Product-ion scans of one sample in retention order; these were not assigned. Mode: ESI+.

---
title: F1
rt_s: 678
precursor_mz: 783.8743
masses: [117.0908, 331.2152, 380.2456, 380.7515, 389.2494, 409.2683, 409.7710, 438.2894, 438.7819, 447.2932, 467.3124, 496.3395, 496.8358, 505.3389, 525.3553, 554.3674, 563.3778, 621.4230, 641.4423, 679.4636, 737.5020, 783.8738]
heights: [42, 24, 26, 23, 23, 48, 28, 27, 23, 45, 40, 35, 24, 32, 42, 34, 25, 24, 22, 33, 25, 999]

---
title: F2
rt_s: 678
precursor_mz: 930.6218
masses: [87.0463, 99.0811, 157.1246, 229.1448, 365.1101, 417.2458, 475.2915, 533.3311, 591.3681, 649.4106, 707.4572, 708.4569, 765.4904, 823.5420, 824.5412, 881.5743, 882.5983, 928.1372, 930.6209]
heights: [24, 35, 24, 23, 41, 43, 36, 50, 44, 38, 28, 25, 45, 23, 23, 36, 34, 67, 999]

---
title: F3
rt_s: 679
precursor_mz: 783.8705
masses: [117.0890, 175.1349, 186.1245, 380.2474, 389.2464, 409.2639, 438.2869, 438.7927, 447.2884, 467.3155, 496.3332, 496.8330, 505.3352, 525.8541, 554.3713, 583.8973, 679.4673, 680.4654, 737.5085, 780.0291, 780.2745, 783.8715]
heights: [32, 55, 36, 47, 26, 42, 27, 28, 33, 36, 68, 46, 26, 31, 40, 27, 35, 30, 28, 26, 35, 999]

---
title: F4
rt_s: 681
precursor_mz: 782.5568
masses: [157.1217, 175.1341, 186.1227, 233.1730, 244.1680, 313.1989, 331.2121, 380.2457, 409.2655, 438.2932, 447.2998, 467.3127, 496.3277, 496.8347, 525.3546, 554.3705, 563.3798, 621.4158, 679.4648, 779.5344, 779.7718, 780.2778]
heights: [424, 436, 486, 410, 413, 480, 407, 690, 537, 728, 445, 651, 510, 578, 616, 463, 430, 480, 507, 731, 999, 513]

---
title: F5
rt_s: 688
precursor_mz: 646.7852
masses: [203.0541, 284.8161, 300.9053, 337.1025, 447.2997, 475.2949, 496.8315, 533.3222, 632.0800, 632.4433, 632.7591]
heights: [258, 206, 206, 999, 217, 232, 237, 312, 240, 398, 232]

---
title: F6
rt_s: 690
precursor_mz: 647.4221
masses: [190.9051, 203.0525, 337.1064, 365.1129, 447.3010, 496.3393, 510.3263, 647.4244]
heights: [72, 85, 454, 109, 78, 73, 83, 999]

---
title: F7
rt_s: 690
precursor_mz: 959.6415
masses: [87.0436, 157.1246, 200.1181, 258.1609, 417.2501, 475.2952, 533.3298, 649.4116, 707.4525, 708.4713, 765.5026, 778.8551, 881.5977, 957.1707, 957.6728, 959.6420]
heights: [48, 36, 51, 34, 31, 41, 44, 57, 71, 41, 53, 30, 42, 47, 74, 999]

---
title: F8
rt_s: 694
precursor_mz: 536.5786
masses: [132.9916, 184.8889, 203.0526, 231.0813, 280.2617, 282.2826, 282.3122, 284.2971, 285.2953, 336.8094, 337.8087, 363.7907, 365.1112, 366.1086, 381.8043, 415.8079, 426.7986, 536.5773]
heights: [19, 15, 343, 15, 18, 46, 17, 81, 31, 26, 16, 18, 26, 34, 18, 19, 21, 999]

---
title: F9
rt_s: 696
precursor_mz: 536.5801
masses: [184.9736, 203.0530, 204.0537, 207.0225, 270.3177, 280.2605, 282.2789, 284.2959, 285.3013, 299.3086, 318.7934, 336.8008, 337.8120, 340.3668, 365.1054, 381.8080, 426.7977, 534.5909, 536.5790]
heights: [9, 215, 10, 13, 9, 11, 37, 78, 17, 11, 11, 18, 10, 11, 16, 11, 19, 10, 999]

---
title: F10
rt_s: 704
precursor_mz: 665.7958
masses: [99.0816, 207.0246, 231.0813, 394.2498, 447.3122, 475.2922, 524.3636, 533.3364, 651.4331, 651.7692, 663.4727]
heights: [604, 934, 575, 560, 690, 697, 546, 999, 726, 985, 582]

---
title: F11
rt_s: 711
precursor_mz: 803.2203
masses: [157.1036, 158.9653, 244.1663, 273.1866, 313.2030, 351.2275, 365.1049, 380.2531, 409.2667, 429.2845, 438.2861, 447.2705, 467.3087, 487.3231, 525.3315, 554.3796, 679.4606, 737.5044, 795.5076, 799.4937, 800.4931, 803.2213]
heights: [27, 31, 37, 30, 26, 35, 36, 39, 46, 28, 60, 25, 46, 27, 29, 31, 34, 23, 29, 31, 38, 999]

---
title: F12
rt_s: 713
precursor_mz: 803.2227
masses: [99.0769, 117.0919, 186.1225, 231.0894, 365.1076, 371.2484, 380.7526, 409.2659, 409.7758, 438.2881, 447.2993, 467.3119, 467.8100, 496.3249, 554.3806, 563.3759, 583.3891, 622.4202, 738.5042, 795.5353, 799.4820, 803.2209]
heights: [31, 41, 36, 30, 44, 28, 34, 76, 28, 59, 46, 53, 64, 43, 27, 38, 27, 25, 26, 29, 38, 999]

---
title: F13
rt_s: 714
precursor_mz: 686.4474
masses: [203.0487, 226.9527, 452.2863, 475.2940, 481.3104, 510.3295, 533.3214, 591.3774, 649.4119, 670.7744, 683.4417, 686.4536]
heights: [32, 31, 51, 42, 37, 51, 41, 54, 31, 44, 40, 999]

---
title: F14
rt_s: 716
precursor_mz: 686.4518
masses: [132.9892, 135.0040, 175.1326, 365.1016, 385.2414, 417.2418, 423.2573, 452.7866, 533.3301, 539.3478, 559.5162, 649.4214, 670.7808, 671.1096, 671.4456, 686.4524]
heights: [38, 46, 37, 33, 33, 42, 43, 38, 38, 48, 31, 47, 52, 70, 50, 999]

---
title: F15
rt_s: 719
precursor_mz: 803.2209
masses: [175.1337, 215.1438, 233.1710, 313.1987, 351.2316, 389.2521, 409.2698, 438.3008, 438.7900, 447.2960, 467.3069, 496.3257, 525.3518, 554.3763, 554.8798, 679.4626, 728.4991, 737.5034, 795.5414, 799.4706, 800.4954, 803.2198]
heights: [34, 23, 27, 29, 27, 37, 34, 42, 27, 31, 38, 29, 38, 24, 27, 23, 25, 31, 34, 23, 36, 999]

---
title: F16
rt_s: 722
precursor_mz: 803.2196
masses: [117.0921, 244.1634, 380.2415, 389.2487, 409.2680, 438.2910, 447.2950, 467.3109, 467.8175, 496.3326, 496.8316, 525.3469, 525.8489, 554.3748, 554.8748, 555.3752, 563.3811, 583.3921, 621.4260, 670.9579, 737.5110, 803.2203]
heights: [30, 23, 24, 27, 24, 38, 30, 33, 30, 36, 38, 31, 36, 28, 23, 27, 27, 27, 25, 25, 22, 999]

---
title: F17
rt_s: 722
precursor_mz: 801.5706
masses: [117.0915, 157.1033, 157.1262, 186.1255, 215.1458, 331.2099, 389.2555, 409.2677, 438.2877, 447.2955, 467.3182, 496.3318, 496.8375, 525.3547, 525.8494, 554.3726, 563.3696, 583.3938, 621.4123, 641.4417, 641.9475, 799.4842]
heights: [403, 367, 370, 357, 328, 347, 455, 586, 718, 799, 639, 927, 328, 344, 341, 740, 432, 344, 334, 370, 347, 999]

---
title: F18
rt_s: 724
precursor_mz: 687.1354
masses: [135.0015, 176.0668, 365.1075, 467.3127, 685.4369, 687.1367]
heights: [56, 55, 70, 101, 332, 999]

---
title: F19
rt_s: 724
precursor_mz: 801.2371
masses: [157.1236, 175.1264, 331.2076, 371.2453, 380.2443, 409.2722, 409.7682, 438.2862, 447.2885, 467.3135, 467.8074, 496.3374, 496.8328, 505.3473, 525.3516, 554.8663, 583.3941, 612.4127, 621.4184, 679.4674, 737.4971, 799.4851]
heights: [562, 409, 417, 412, 542, 914, 558, 546, 748, 999, 785, 546, 574, 558, 643, 412, 631, 469, 445, 400, 760, 785]

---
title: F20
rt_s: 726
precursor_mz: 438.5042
masses: [135.0015, 200.9744, 203.0543, 207.0208, 438.5041]
heights: [76, 36, 104, 50, 999]

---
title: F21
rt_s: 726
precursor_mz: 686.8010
masses: [679.4590, 683.4448, 686.8031]
heights: [52, 61, 999]

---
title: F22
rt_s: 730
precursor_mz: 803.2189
masses: [175.1339, 186.1237, 351.2273, 389.2512, 409.2679, 409.7700, 438.2911, 438.7934, 447.2946, 467.3073, 496.3338, 525.3515, 525.8430, 554.3712, 554.8697, 583.3926, 612.4091, 612.9118, 737.5044, 795.5472, 799.4918, 803.2200]
heights: [22, 27, 36, 21, 35, 25, 38, 35, 19, 43, 39, 30, 19, 19, 22, 19, 20, 22, 19, 26, 18, 999]

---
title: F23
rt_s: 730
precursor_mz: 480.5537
masses: [135.0031, 203.0523, 207.0241, 231.0854, 478.5286, 480.5529]
heights: [41, 46, 65, 46, 88, 999]

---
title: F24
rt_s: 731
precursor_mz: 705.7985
masses: [87.0423, 203.0526, 226.9520, 231.0850, 365.1374, 365.2263, 394.2517, 414.2864, 423.2610, 481.3085, 510.3281, 591.3615, 649.4042, 690.1275, 690.4632, 703.2303, 703.4695, 703.7170, 705.7998]
heights: [37, 187, 53, 44, 53, 55, 60, 46, 69, 47, 55, 37, 77, 46, 36, 133, 89, 56, 999]

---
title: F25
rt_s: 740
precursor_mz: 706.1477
masses: [135.0033, 186.1223, 190.9007, 365.1334, 702.9813, 703.2186, 703.4777, 703.7226, 706.1445]
heights: [52, 55, 62, 72, 77, 138, 91, 60, 999]

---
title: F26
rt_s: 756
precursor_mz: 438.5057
masses: [134.9990, 200.9745, 203.0552, 207.0227, 438.5051]
heights: [101, 62, 194, 41, 999]

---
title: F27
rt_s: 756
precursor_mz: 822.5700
masses: [175.1312, 186.1279, 233.1758, 255.1547, 313.2069, 438.2886, 439.2828, 447.2908, 467.3034, 505.3379, 525.3457, 554.3647, 554.8734, 641.4360, 783.2684, 819.5406, 819.8135, 820.0540, 820.2892, 820.5292, 820.7958, 822.5674]
heights: [36, 42, 31, 31, 38, 63, 32, 40, 71, 35, 45, 30, 30, 36, 33, 86, 99, 151, 59, 32, 56, 999]

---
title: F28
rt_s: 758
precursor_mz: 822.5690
masses: [117.0953, 157.1048, 186.1239, 207.0264, 409.2730, 467.3079, 496.3318, 505.3366, 525.3582, 525.8594, 554.3719, 583.3931, 612.4155, 621.4185, 819.5488, 819.7999, 820.0499, 820.3013, 820.5488, 820.8067, 821.0616, 822.5673]
heights: [25, 27, 24, 47, 31, 25, 28, 22, 24, 29, 28, 30, 26, 33, 58, 150, 101, 56, 24, 36, 34, 999]

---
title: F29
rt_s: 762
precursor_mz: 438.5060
masses: [132.9858, 135.0035, 203.0573, 207.0247, 438.5047]
heights: [51, 72, 109, 66, 999]

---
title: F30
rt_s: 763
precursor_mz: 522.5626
masses: [90.9765, 158.9601, 179.0283, 207.0222, 254.2847, 282.3177, 436.4897, 466.5258, 520.5818, 522.5624]
heights: [60, 48, 53, 71, 53, 49, 44, 46, 42, 999]

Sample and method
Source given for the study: food metagenome
Mass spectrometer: maXis
Sample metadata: method: C18 reverse phase, positive ESI, maXis Impact HD; extract: ethanol-water; material: beverage
Project: GFOP - Food - Plate1-26;28
Repository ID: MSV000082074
